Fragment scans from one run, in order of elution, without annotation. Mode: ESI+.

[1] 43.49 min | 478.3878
433.3095 100
460.4027 13
461.4494 8
462.5335 4

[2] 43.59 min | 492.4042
437.2002 7
447.4884 20
448.3624 100
475.4360 29

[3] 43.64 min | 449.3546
86.1105 11
99.0763 15
123.1439 12
141.0996 45
142.1722 32
289.0736 12
290.0876 30
291.1380 29
307.3802 16
308.2251 40
309.1816 56
391.4704 9
413.3931 13
431.4486 100

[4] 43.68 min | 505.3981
193.1827 5
209.1469 5
279.3474 4
431.4182 5
447.6673 6
449.3498 19
459.4605 5
469.4624 10
487.5037 100
488.4938 13
496.8593 5

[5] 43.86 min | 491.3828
123.1472 9
151.1925 5
431.4277 6
433.4660 9
435.3173 5
446.3635 9
455.5431 8
463.5239 4
473.4928 100
474.4586 7

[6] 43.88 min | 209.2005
139.0671 7
149.0079 100
167.0208 58
191.0928 81

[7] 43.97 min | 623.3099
267.2415 25
322.0006 18
511.3625 11
567.3588 100
605.6135 17
606.3292 52

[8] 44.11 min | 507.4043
451.3595 4
461.5167 6
471.5314 11
489.5178 100

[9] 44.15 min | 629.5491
271.2282 8
314.2990 12
315.3259 20
341.2774 100
342.2932 16
343.3061 6
345.2909 6
517.4586 4
611.5818 7
612.4990 4

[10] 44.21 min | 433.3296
99.1142 17
127.0984 57
141.1196 70
149.0121 38
195.1053 4
275.1095 100
289.0960 90
293.1318 21
307.1887 19
415.4334 14

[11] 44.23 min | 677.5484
124.9994 4
184.0731 100
185.0767 28
186.0773 12

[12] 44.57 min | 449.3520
85.1192 44
86.0792 20
99.1115 29
100.1197 12
141.1083 100
142.1381 75
289.0821 35
290.1690 69
291.1661 73
307.1525 17
308.2130 46
309.2075 68
391.4730 10
431.3676 63

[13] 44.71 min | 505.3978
167.1001 5
349.3080 4
393.4771 4
401.6677 6
407.3307 5
435.4398 5
445.6600 11
447.5120 6
448.4231 8
449.4610 7
469.7069 6
487.5020 100
488.8278 7

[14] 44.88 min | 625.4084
201.0922 4
251.1131 9
339.3752 13
341.1491 8
411.3160 7
503.4099 7
515.3698 27
517.4115 37
533.3615 45
569.3779 15
607.4526 100

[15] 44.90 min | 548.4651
394.4575 9
437.3416 10
488.5428 4
493.2710 100
503.3895 5
513.3531 21
530.4630 67
531.3962 49
540.6938 4

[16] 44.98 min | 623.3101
95.0850 6
109.1007 4
227.1999 8
228.2032 4
309.2773 5
322.0134 10
399.1345 24
455.1972 98
511.2596 100
567.3214 15

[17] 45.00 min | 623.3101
267.2457 18
322.0305 10
511.3346 13
567.3453 100
605.7254 12
606.3695 31

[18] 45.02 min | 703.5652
184.0636 100
185.0310 29
186.0533 12
685.6118 17

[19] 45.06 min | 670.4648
413.4332 9
519.3540 11
533.3079 11
607.4185 10
625.4002 100
652.6245 4
653.5349 7

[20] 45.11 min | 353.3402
283.2536 13
285.2764 100
297.2037 9
307.2790 10
311.3275 20
335.3080 91
336.3263 12

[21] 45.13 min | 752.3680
184.0747 100
364.3733 15
389.4539 8
392.3248 17
567.5126 6
611.6669 18
672.0755 6
692.9266 6
693.6524 16
694.7171 5
707.5063 10
717.7445 6
734.6840 28
735.6118 17

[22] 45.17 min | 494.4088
439.2580 11
448.5262 21
449.3846 100
476.4747 25

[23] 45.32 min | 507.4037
433.4619 5
447.6938 5
451.4355 7
461.5546 7
489.4788 100
490.4115 12

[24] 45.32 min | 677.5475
184.0730 100
185.0766 28
186.0773 12

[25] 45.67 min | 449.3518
86.1167 13
99.1383 24
123.1121 6
141.1323 82
142.1463 62
289.1831 38
290.2173 85
291.1734 100
307.3508 5
308.2398 14
309.2115 23
391.4414 6
431.4818 37

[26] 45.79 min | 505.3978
293.2803 6
310.3645 6
321.3495 6
351.3780 11
393.4295 8
445.5173 9
449.3817 12
451.2841 6
459.6930 8
460.3769 15
470.3791 11
477.4059 8
487.5255 100
488.3614 8

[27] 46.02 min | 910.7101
283.0466 41
284.1348 6
628.6713 10
629.6951 7
649.5231 17
650.5732 100
651.5863 70
892.6576 6
893.8752 8

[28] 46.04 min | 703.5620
184.0377 100
185.0447 19
186.0198 8
685.5768 12

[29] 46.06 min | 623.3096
267.2038 39
321.9919 23
567.2923 22
604.8671 7
606.1334 100

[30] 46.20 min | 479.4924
140.1008 100
141.1502 5
405.4228 12
421.1888 4
423.2379 15
433.4753 49
434.3463 21
461.4485 56
462.3886 49

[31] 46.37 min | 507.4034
328.3868 4
451.3697 7
462.4658 7
471.5530 12
489.4843 100
490.4266 9

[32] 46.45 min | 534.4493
227.2696 12
348.2677 4
447.2236 11
474.3324 4
476.5459 9
478.5195 9
479.4344 17
488.7393 5
498.5047 11
499.3369 6
516.5540 100
517.5701 40

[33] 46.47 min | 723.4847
146.9814 12
184.0729 7
540.4735 100
664.4653 39

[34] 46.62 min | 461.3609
85.1170 30
99.0656 26
141.0333 46
149.0568 17
155.1016 32
167.0835 20
191.0815 22
209.0412 25
289.1306 37
303.1284 25
307.1870 100
321.1633 72
405.2439 17
443.4053 44

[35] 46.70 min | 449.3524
86.1018 19
99.0854 27
100.1268 13
141.0883 93
142.1447 72
149.0423 10
289.1901 41
290.1506 91
291.1504 100
307.2041 12
308.2080 38
309.1852 41
391.3699 21
431.4419 85

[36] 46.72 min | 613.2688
239.2043 29
339.9935 16
594.6689 7
596.1523 100

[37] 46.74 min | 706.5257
124.9993 5
184.0729 100
185.0765 23
186.0771 10

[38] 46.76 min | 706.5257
184.0978 100
185.0734 28
186.0373 12

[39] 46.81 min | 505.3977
253.2010 6
265.2404 5
323.3315 5
403.8919 8
419.3777 5
445.4979 13
449.4343 10
459.5558 19
469.5261 6
487.5035 100
488.3060 11
496.7518 5

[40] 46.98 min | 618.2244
308.3116 11
361.4144 10
362.8146 10
543.2577 10
558.6329 8
559.6004 10
560.8029 10
562.4315 13
572.6815 11
573.5988 26
581.7013 15
599.6746 70
600.6096 100
601.5839 29

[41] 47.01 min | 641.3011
267.2596 15
340.0644 6
355.2753 8
357.3541 4
500.5518 5
517.4985 4
529.3828 5
567.4255 4
583.5854 4
585.3858 100
605.5935 4
623.5989 26
624.3159 34

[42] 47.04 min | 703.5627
184.0897 100
185.0685 17
186.0624 8
685.5942 10

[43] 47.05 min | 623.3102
267.1869 38
321.9569 26
567.2513 35
604.6684 10
606.1467 100

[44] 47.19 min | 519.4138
151.1125 8
407.4138 5
463.4096 25
501.5241 100
502.5498 5

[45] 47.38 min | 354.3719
336.4114 100

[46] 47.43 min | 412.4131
167.1525 16
301.2589 5
338.4109 14
359.4391 11
366.4157 7
377.4218 100
394.4272 74
395.4118 62

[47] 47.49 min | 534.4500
447.2488 7
474.3794 4
476.5824 10
479.2040 17
488.6595 7
498.5117 13
502.5577 5
516.5330 100
517.4814 23

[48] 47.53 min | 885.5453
95.0849 17
184.0732 47
269.2246 34
283.0182 100
287.2378 20
295.2616 15
309.2757 17
339.2886 58
347.0929 21
360.7432 15
625.5168 64
722.5511 45
723.5525 40
724.5553 16

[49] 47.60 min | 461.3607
83.1185 14
85.1102 51
99.1113 57
141.1439 100
149.0159 9
155.1056 61
167.0871 6
191.0635 5
289.1109 87
302.2775 7
303.1600 70
307.1778 74
321.1909 68
443.5201 8

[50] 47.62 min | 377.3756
95.0850 8
97.0644 6
97.1007 9
109.1008 16
111.1165 8
121.1010 7
123.1165 18
125.0957 9
137.1323 9
149.1323 8
167.1428 13
191.1792 11
359.3670 9
377.3794 100

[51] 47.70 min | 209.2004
149.0408 100
167.0285 47
182.1764 10
190.0876 4
191.0616 87

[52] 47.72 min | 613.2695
239.2252 38
339.9962 19
595.6340 18
596.2440 100

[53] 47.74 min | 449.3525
85.1151 33
86.0818 17
99.1239 25
100.1329 14
141.1273 84
142.1194 68
143.1325 19
289.1253 36
290.1430 96
291.1599 100
308.1754 23
309.1879 28
391.4774 17
431.4676 51

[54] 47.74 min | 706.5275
184.0730 100
185.0765 26
186.0772 10

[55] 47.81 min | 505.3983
137.1410 5
221.2352 6
319.3659 6
379.3268 6
389.2888 6
391.4187 8
447.4590 12
449.3854 23
460.4927 6
469.5485 19
475.4106 5
487.5139 100
488.3448 12
497.1075 14

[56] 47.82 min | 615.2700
239.2401 38
339.9467 9
341.1479 7
342.0631 13
596.5018 6
597.6844 43
598.3271 100
607.4604 4

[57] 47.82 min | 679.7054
184.0730 100
185.0764 19
340.3563 30

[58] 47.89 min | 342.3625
282.3065 100

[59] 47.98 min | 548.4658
210.1802 12
225.1656 7
227.2421 9
377.3427 8
457.4795 18
473.5174 7
488.4526 7
492.4071 7
493.3575 48
502.5094 5
512.5591 11
513.5450 11
530.5357 100
531.4747 43

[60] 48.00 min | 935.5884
255.2987 14
281.3026 32
283.0625 31
307.3175 22
309.2794 100
630.6079 27
675.5795 90
676.6617 19
848.3416 21
884.8640 14
905.5297 43
906.2327 85
917.7180 35
918.6249 29

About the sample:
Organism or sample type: Homo sapiens
Acquired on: LTQ Orbitrap Velos
Study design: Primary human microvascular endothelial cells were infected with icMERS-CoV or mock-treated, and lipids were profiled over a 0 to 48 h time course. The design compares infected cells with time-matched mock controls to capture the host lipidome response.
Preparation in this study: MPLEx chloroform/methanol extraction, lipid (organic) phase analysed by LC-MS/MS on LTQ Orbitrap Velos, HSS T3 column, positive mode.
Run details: extract: MPLEx chloroform phase (lipids); treatment: icMERS-CoV infection; time: 0 h; method: lipidomics, positive mode, HSS T3 column, LTQ Orbitrap Velos; material: primary human microvascular endothelial cells
Title: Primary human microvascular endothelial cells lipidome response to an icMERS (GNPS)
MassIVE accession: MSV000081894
